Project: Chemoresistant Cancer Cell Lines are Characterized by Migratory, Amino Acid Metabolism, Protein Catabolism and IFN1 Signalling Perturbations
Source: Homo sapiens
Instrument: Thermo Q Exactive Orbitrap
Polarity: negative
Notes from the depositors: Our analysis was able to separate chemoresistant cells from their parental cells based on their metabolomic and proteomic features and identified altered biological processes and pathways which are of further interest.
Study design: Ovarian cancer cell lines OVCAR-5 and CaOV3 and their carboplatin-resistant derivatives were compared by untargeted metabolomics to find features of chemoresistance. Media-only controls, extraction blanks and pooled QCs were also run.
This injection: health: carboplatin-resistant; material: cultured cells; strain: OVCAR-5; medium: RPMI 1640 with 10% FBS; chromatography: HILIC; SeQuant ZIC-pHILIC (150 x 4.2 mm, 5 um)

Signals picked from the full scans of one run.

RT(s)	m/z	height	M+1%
1620	316.7260	1.4e6	-
1620	210.9313	9.6e5	-
1620	154.9472	7.8e5	-
1620	227.7932	7.4e5	-
1620	197.8519	6.3e5	-
1620	232.9244	5.8e5	-
1620	195.8549	5.4e5	-
1620	199.8495	4.0e5	-
1620	385.6951	3.5e5	-
1620	173.9572	3.5e5	-
1620	310.9012	3.4e5	-
1620	235.9532	3.0e5	-
1620	318.7237	2.7e5	-
1620	209.9338	2.3e5	-
1620	381.6991	2.3e5	-
1621	401.6629	1.5e6	-
1621	403.6608	1.4e6	-
1621	127.8971	1.1e6	-
1621	405.6586	7.8e5	-
1621	399.6651	6.2e5	-
1621	286.9116	4.2e5	-
1621	173.8294	3.9e5	-
1621	484.8788	3.5e5	-
1621	414.8751	3.2e5	42
1621	490.5953	3.2e5	-
1621	139.0068	3.1e5	-
1621	98.9666	3.1e5	-
1621	474.8417	2.7e5	-
1622	167.8364	2.2e6	-
1622	171.8311	1.6e6	-
1622	170.9966	1.1e6	-
1622	157.1231	5.2e5	-
1622	136.0514	4.5e5	-
1622	109.0405	4.2e5	-
1622	492.5937	4.2e5	-
1622	98.0245	4.1e5	-
1622	113.0355	3.8e5	-
1622	196.8529	3.2e5	-
1622	111.0198	3.1e5	-
1622	494.5916	3.0e5	-
1622	122.0358	2.6e5	-
1622	125.0354	2.5e5	-
1623	301.7669	2.6e6	4
1623	171.1388	1.0e6	10
1623	390.6993	8.8e5	-
1623	307.7608	7.2e5	-
1623	234.9132	6.7e5	-
1623	330.9005	6.3e5	-
1623	396.6930	5.7e5	-
1623	485.6258	3.9e5	-
1623	194.8553	3.1e5	-
1623	270.9345	2.8e5	-
1623	312.8891	2.5e5	-
1623	149.0604	2.4e5	-
1624	392.6974	1.7e6	8
1624	94.9926	1.6e6	-
1624	252.9239	1.2e6	-
1624	96.9771	1.2e6	-
1624	276.9312	8.5e5	-
1624	348.9116	7.8e5	18
1624	336.8980	7.8e5	26
1624	185.1544	7.1e5	12
1624	258.9206	6.6e5	-
1624	481.6300	6.4e5	-
1624	483.6277	6.0e5	-
1624	426.8886	5.0e5	-
1624	198.9543	4.6e5	-
1624	121.0293	3.8e5	-
1624	255.1963	3.0e5	-
1624	572.5609	2.2e5	-
1625	174.9466	2.6e6	-
1625	328.9245	1.7e6	18
1625	95.9800	1.7e6	-
1625	130.9309	1.6e6	-
1625	406.9015	1.4e6	26
1625	408.8916	8.3e5	18
1625	132.9292	6.4e5	-
1625	155.9968	4.7e5	-
1625	356.8973	3.3e5	-
1625	96.9845	2.6e5	-
1625	138.9702	2.6e5	-
1625	288.0573	2.5e5	-
1625	148.9177	2.5e5	-
1626	250.9473	1.7e6	-
1626	254.9123	5.1e5	-
1626	278.9195	3.6e5	-
1626	104.9278	3.6e5	-
1626	138.9873	2.4e5	-
1627	191.0194	1.9e6	-
1627	194.9461	1.5e6	-
1627	176.9357	5.2e5	-
1627	154.9596	4.4e5	-
1627	330.9146	3.3e5	-
1627	410.8799	2.5e5	-
1628	172.9699	1.8e6	-
1628	308.0569	1.5e6	-
1628	123.9462	2.4e5	-
1629	306.0761	1.6e6	-
1630	94.9928	2.4e6	-
1630	106.0408	4.6e5	-
1630	234.9256	2.6e5	-
1631	167.0577	6.9e5	-
1631	168.0499	6.1e5	-
1632	314.2694	2.8e5	-
1632	495.3221	2.6e5	-
1633	89.0242	2.6e6	-
1633	120.9721	6.2e5	-
1633	104.9998	2.4e5	-
1633	138.9826	2.3e5	-
1634	185.1053	4.3e5	-
1634	315.2535	3.0e5	-
1634	230.1545	2.9e5	-
1634	152.5343	2.8e5	-
1635	549.3049	2.4e6	-
1635	269.2119	9.3e5	-
1635	776.4761	7.6e5	-
1635	156.9485	6.0e5	-
1635	138.0194	4.7e5	-
1635	115.9331	3.0e5	-
1636	298.7956	4.4e5	-
1636	387.7282	4.2e5	-
1636	210.0798	2.6e5	-
1638	323.1371	4.2e5	-
1639	137.0241	5.5e5	-
1639	129.0555	4.6e5	-
1639	197.0006	2.3e5	-
1640	288.1558	1.4e6	15
1640	550.3083	7.2e5	-
1642	775.4726	1.9e6	-
1642	235.1211	1.4e6	18
1642	292.1914	1.2e6	-
1642	271.1660	3.0e5	-
1642	367.9964	2.7e5	-
1642	339.1995	2.4e5	-
1643	512.3442	1.3e6	-
1643	286.2382	1.2e6	22
1643	618.3894	3.8e5	-
1643	230.1756	3.6e5	-
1643	454.3362	2.7e5	-
1643	366.9896	2.5e5	-
1643	189.1313	1.4e6	-
1643	266.1508	6.6e5	-
1643	212.0748	4.8e5	-
1643	214.1891	3.2e5	-
1643	258.2068	2.7e5	-
1643	745.5135	2.3e5	-
1644	381.2026	2.6e6	-
1644	269.2482	2.1e6	19
1644	281.2482	1.1e6	20
1644	287.1610	6.7e5	-
1644	513.8302	4.3e5	-
1644	276.1963	3.5e5	-
1644	295.2636	3.1e5	-
1644	213.1604	3.0e5	-
1644	210.1497	2.4e5	-
1645	353.1996	2.0e6	-
1645	221.1545	1.4e6	17
1645	182.0092	1.2e6	-
1645	160.0765	7.0e5	-
1645	738.5119	6.9e5	-
1645	271.2276	6.9e5	-
1645	220.1464	6.7e5	-
1645	535.3098	3.2e5	-
1645	191.1105	3.0e5	-
1645	311.2585	3.0e5	-
1645	966.6650	2.8e5	-
1645	205.1595	2.7e5	-
1645	494.8670	2.6e5	-
1645	442.2187	2.5e5	-
1645	207.0119	2.5e5	-
1645	274.1806	2.2e5	-
1646	309.1736	2.6e6	-
1646	213.1857	2.1e6	-
1646	235.1700	2.0e6	18
1646	237.1240	1.3e6	16
1646	385.7301	1.2e6	-
1646	397.2255	1.2e6	-
1646	381.7336	1.0e6	-
1646	242.2204	8.7e5	-
1646	761.5123	7.6e5	-
1646	472.6642	7.3e5	-
1646	227.1661	6.5e5	-
1646	225.1839	6.3e5	-
1646	485.2780	3.9e5	-
1646	470.6659	3.5e5	-
1646	713.4718	3.0e5	-
1646	273.2067	2.6e5	-
1646	285.2432	2.5e5	-
1646	257.2118	2.4e5	-
1646	482.3288	2.3e5	-
1647	474.6622	6.5e5	-
1647	490.8736	5.5e5	-
1647	279.2325	5.5e5	-
1647	239.0669	5.1e5	-
1647	563.5946	4.6e5	-
1647	492.8701	4.5e5	-
1647	662.4156	3.9e5	-
1647	145.1231	3.8e5	-
1647	227.2245	3.6e5	-
1647	561.5963	3.0e5	-
1647	207.1498	2.8e5	-
1647	227.2200	2.5e5	-
1648	383.7317	1.9e6	-
1648	229.2075	7.2e5	-
1648	253.2168	6.3e5	-
1648	144.0483	5.1e5	-
1648	329.2875	4.2e5	-
1648	283.2281	4.1e5	-
1648	488.8762	3.2e5	-
1648	476.6607	2.8e5	-
1649	151.0398	1.0e6	-
1649	267.2326	5.6e5	-
1649	382.2059	5.1e5	-
1649	133.0657	5.1e5	-
1649	337.2048	3.7e5	-
1650	219.8635	1.3e6	-
1650	261.1371	8.8e5	18
1650	297.2430	8.4e5	29
1650	239.2013	4.9e5	-
1650	888.5826	3.9e5	-
1650	223.8598	3.3e5	-
1650	251.1646	2.8e5	-
1650	227.1778	2.8e5	-
1651	286.1767	1.0e6	-
1651	243.1960	4.2e5	-
1651	312.7924	3.1e5	-
1651	220.1346	2.7e5	-
1651	159.0843	2.5e5	-
1652	376.7294	4.3e5	-
1652	762.5118	3.2e5	-
1652	297.1524	3.2e5	-
1653	717.4833	1.5e6	53
1653	285.7991	1.3e6	-
1653	221.8616	1.1e6	-
1653	441.2518	7.2e5	-
1653	311.1682	6.6e5	-
1653	299.2586	5.6e5	-
1653	310.1769	5.5e5	-
1653	238.1081	3.2e5	-
1653	398.2289	3.0e5	-
1653	806.5373	2.7e5	-
1653	763.5065	2.6e5	-
1653	225.1792	2.4e5	-
1653	267.1427	2.3e5	-
1653	965.6628	5.1e5	-
1653	91.0219	3.9e5	-
1653	135.9448	3.7e5	-
1653	849.5596	3.3e5	-
1653	233.1543	2.8e5	-
1653	325.1838	2.5e5	-
1653	171.1024	2.4e5	-
1654	310.7944	5.9e5	-
1654	354.2031	3.8e5	-
1654	169.0979	2.7e5	-
1655	250.1445	6.4e5	-
1655	805.5341	5.5e5	-
1655	390.6993	3.0e5	-
1656	374.7316	6.6e5	-
1656	287.7973	5.8e5	-
1656	473.3100	4.0e5	35
1656	481.6291	2.5e5	-
1657	372.7330	3.7e5	-
1657	399.7265	2.5e5	-
1658	232.0434	5.1e5	-
1658	483.6282	2.7e5	-
1658	154.0870	2.5e5	-
1659	283.8009	9.0e5	-
1660	308.7961	4.0e5	-
1663	451.3030	3.6e5	-
1664	401.6629	5.1e5	-
1665	136.8626	2.0e6	-
1665	585.2029	7.4e5	22
1665	589.1984	4.1e5	-
1666	138.8599	2.2e5	-
1668	89.0242	1.6e6	-
1668	96.9353	1.1e6	-
1668	591.3427	2.2e5	-
1669	98.9335	7.5e5	-
1671	236.7586	1.3e6	-
1671	405.6586	3.3e5	-
1671	334.6572	3.0e5	-
1671	371.2179	3.0e5	-
1671	238.7561	2.6e5	-
1671	563.5598	2.3e5	-
1672	332.6593	3.8e5	-
1672	549.2700	2.2e5	30
1675	216.7951	1.2e6	-
1675	403.6608	4.9e5	-
1675	218.7928	3.5e5	-
1675	330.6620	3.3e5	-
1675	212.7999	1.4e6	-
1678	214.7976	2.1e6	-
1678	390.7260	4.0e5	-
1679	316.7259	9.1e5	-
1679	388.7281	2.7e5	-
1679	139.0068	2.4e5	-
1680	310.7327	1.4e6	-
1680	474.6275	9.9e5	-
1680	472.6297	9.6e5	-
1680	470.6314	3.6e5	-
1682	476.6256	5.1e5	-
1683	389.6910	4.4e5	-
1684	205.8162	2.2e5	-
1685	314.7284	2.0e6	-
1685	205.8579	2.4e5	-
1686	384.6995	2.5e5	-
1686	89.0242	1.4e6	-
1686	392.7244	2.9e5	-
1693	203.8699	3.1e5	-
1697	205.8643	2.6e5	-
1697	203.8666	2.3e5	-
1700	104.9517	2.7e5	-
1700	292.0105	2.3e5	-
1704	123.9287	3.7e5	-
1708	205.8680	3.2e5	-
1710	94.9803	6.5e5	-
1710	294.7990	2.5e5	-
1713	95.9514	3.3e5	-
1719	171.8712	4.1e5	-
1720	95.9514	3.4e5	-
1721	213.8629	2.4e5	-
1722	402.6497	6.0e5	-
1723	119.9513	5.0e5	-
1723	336.7325	4.6e5	-
1725	210.8630	1.4e6	-
1725	169.8731	4.7e5	-
1726	205.8643	4.4e5	-
1726	203.8080	3.1e5	-
1726	185.8953	3.1e5	-
1727	89.0242	1.3e6	-
1727	404.6479	3.0e5	-
1728	290.0126	4.5e5	-
1728	187.8520	2.4e5	-
1728	185.8903	2.3e5	-
1728	204.8477	2.3e5	-
1729	121.9306	7.3e5	-
1730	340.7285	5.5e5	-
1730	285.7641	8.0e5	-
1730	205.8580	3.9e5	-
1730	203.8597	3.2e5	-
1730	506.5628	2.3e5	-
1731	398.6543	4.3e5	-
1732	260.7958	1.0e6	-
1732	287.7619	5.0e5	-
1732	267.7982	2.5e5	-
1734	186.8715	6.3e5	-
1734	205.8687	4.9e5	-
1734	203.8703	4.1e5	-
1734	185.8403	2.9e5	-
1734	187.8987	2.3e5	-
1735	94.9804	6.4e5	-
1737	256.7998	1.6e6	-
1737	168.8649	2.4e5	-
1738	205.8054	3.6e5	-
1738	187.8485	3.2e5	-
1739	234.8491	7.4e5	-
1739	400.6518	7.1e5	-
1739	376.6947	3.8e5	-
1740	188.8697	5.7e5	-
1740	372.6984	2.8e5	-
1740	207.8500	2.4e5	-
1741	180.8640	1.2e6	-
1741	283.7661	5.0e5	-
1741	185.8852	3.5e5	-
1741	187.8836	3.5e5	-
1742	96.9694	5.3e5	-
1744	205.8714	2.3e5	-
1745	214.8589	3.9e5	-
1750	258.7979	2.1e6	-
1750	203.8707	3.8e5	-
1751	89.0242	1.1e6	-
1751	212.8613	1.1e6	-
1751	189.8369	2.7e5	-
1751	338.7301	8.5e5	-
1751	321.7835	5.3e5	-
1751	205.8691	4.3e5	-
1751	185.8401	2.3e5	-
1752	280.7948	5.3e5	-
1752	374.6966	4.8e5	-
1752	203.8185	4.5e5	-
1753	320.7196	4.8e5	-
1753	322.7180	3.6e5	-
1754	141.9204	2.2e6	-
1757	205.8056	3.1e5	-
1759	250.8168	9.4e5	-
1759	203.8141	5.3e5	-
1759	277.8363	4.0e5	-
1759	323.7818	2.2e5	-
1760	248.8191	8.3e5	-
1760	205.8479	6.1e5	-
1761	187.8389	3.8e5	-
1762	252.8148	4.2e5	-
1762	205.8648	4.1e5	-
1762	275.8377	5.6e5	-
1762	205.7991	4.5e5	-
1762	203.8023	4.1e5	-
1762	319.7854	4.0e5	-
1762	185.8403	2.6e5	-
1762	339.7493	2.4e5	-
1763	143.9186	1.1e6	-
